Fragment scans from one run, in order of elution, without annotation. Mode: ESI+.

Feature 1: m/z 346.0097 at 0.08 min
INTENSE [>20%]	302.0194 112.0996
MODERATE [5-20%]	346.0084 252.8727 241.7319 229.9987 208.8824 172.0296 170.9975 136.0625 116.9508 114.9354 113.1029 81.0806 68.0230

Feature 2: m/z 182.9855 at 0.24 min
INTENSE [>20%]	125.0212

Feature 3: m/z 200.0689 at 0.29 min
INTENSE [>20%]	164.9302 82.9450 80.9480
FAINT [<5%]	155.0814 142.9486 85.0285 84.9598 74.0968 70.0654 64.0162 62.9821

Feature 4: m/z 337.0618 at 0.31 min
INTENSE [>20%]	337.0618 204.0246
MODERATE [5-20%]	279.0563 247.0665 233.0508 221.0872 217.0559 203.0771 178.0089 175.0456 146.0191 138.0529 132.0035
FAINT [<5%]	293.0721 280.0598 275.0612 261.0458 248.0703 235.0664 221.0509 205.0283 204.0801 203.0406 191.0769 189.0613 182.0424 174.0138 169.0356 164.0294 160.0344 134.0191 103.9844 77.9689 72.0810 70.0655 62.9821

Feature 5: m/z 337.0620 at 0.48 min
INTENSE [>20%]	337.0621 204.0246
MODERATE [5-20%]	279.0564 247.0665 233.0510 221.0874 217.0560 203.0772 178.0089 175.0457 146.0191 138.0529 132.0035
FAINT [<5%]	293.0725 280.0595 265.0646 261.0458 235.0663 221.0511 210.0506 205.0282 204.0801 203.0410 189.0615 182.0428 176.0493 174.0141 166.0863 164.0294 160.0758 160.0604 160.0346 134.0193 103.9845 72.0811 62.9821

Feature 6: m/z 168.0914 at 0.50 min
INTENSE [>20%]	121.0843 120.0810
MODERATE [5-20%]	122.0875
FAINT [<5%]	150.0632 132.0527 108.0526 104.0576 103.0543

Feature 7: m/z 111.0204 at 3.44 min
INTENSE [>20%]	97.0096 89.0020 88.0043
MODERATE [5-20%]	98.0073 87.0041 77.9990
FAINT [<5%]	98.9614 96.0094 90.0007 83.0605 79.9968 79.0180 78.9992 70.0654 57.9353

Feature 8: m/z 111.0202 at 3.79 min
INTENSE [>20%]	97.0096 89.0020 88.0043
MODERATE [5-20%]	98.0073 87.0041 78.9991
FAINT [<5%]	106.0149 98.9613 90.0008 83.0605 79.9968 79.0179 77.9989 70.0654

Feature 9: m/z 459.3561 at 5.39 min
INTENSE [>20%]	459.3554 165.0912
MODERATE [5-20%]	421.9590 154.0502 130.8987 119.0857 90.9767 86.0186 81.0699 80.0971

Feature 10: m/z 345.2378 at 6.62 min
INTENSE [>20%]	345.2379 62.9821
MODERATE [5-20%]	302.0197 112.0996 104.9924
FAINT [<5%]	327.2006 258.0295 243.0058 217.0277 172.1036 172.0292 109.1013 104.9137 99.0919 97.0648 91.8878 90.9765 89.0599 70.0654 52.0542

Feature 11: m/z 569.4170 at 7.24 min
INTENSE [>20%]	569.4175
MODERATE [5-20%]	564.3481 552.4108 551.4056 549.0634 338.7285 279.2316 245.2260 217.1942 136.0844 133.1013 123.1171 121.1014 119.0858 111.0881 109.1013 107.0854 97.1014 95.0857 91.8897 91.8871 83.0858 81.0701 71.0858 69.9613 69.0702 67.0546 57.0703 55.0547

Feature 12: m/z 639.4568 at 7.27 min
INTENSE [>20%]	639.4568 362.2350 361.2325 359.2169
MODERATE [5-20%]	360.2204 299.1391
FAINT [<5%]	508.8725 387.7436 357.2030 287.7085 240.2979 235.1499 233.8837 213.0658 200.8094 177.7876 136.8296 120.8624 81.0700 61.9432 50.9512

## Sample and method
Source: Homo sapiens
MS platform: Q Exactive
Study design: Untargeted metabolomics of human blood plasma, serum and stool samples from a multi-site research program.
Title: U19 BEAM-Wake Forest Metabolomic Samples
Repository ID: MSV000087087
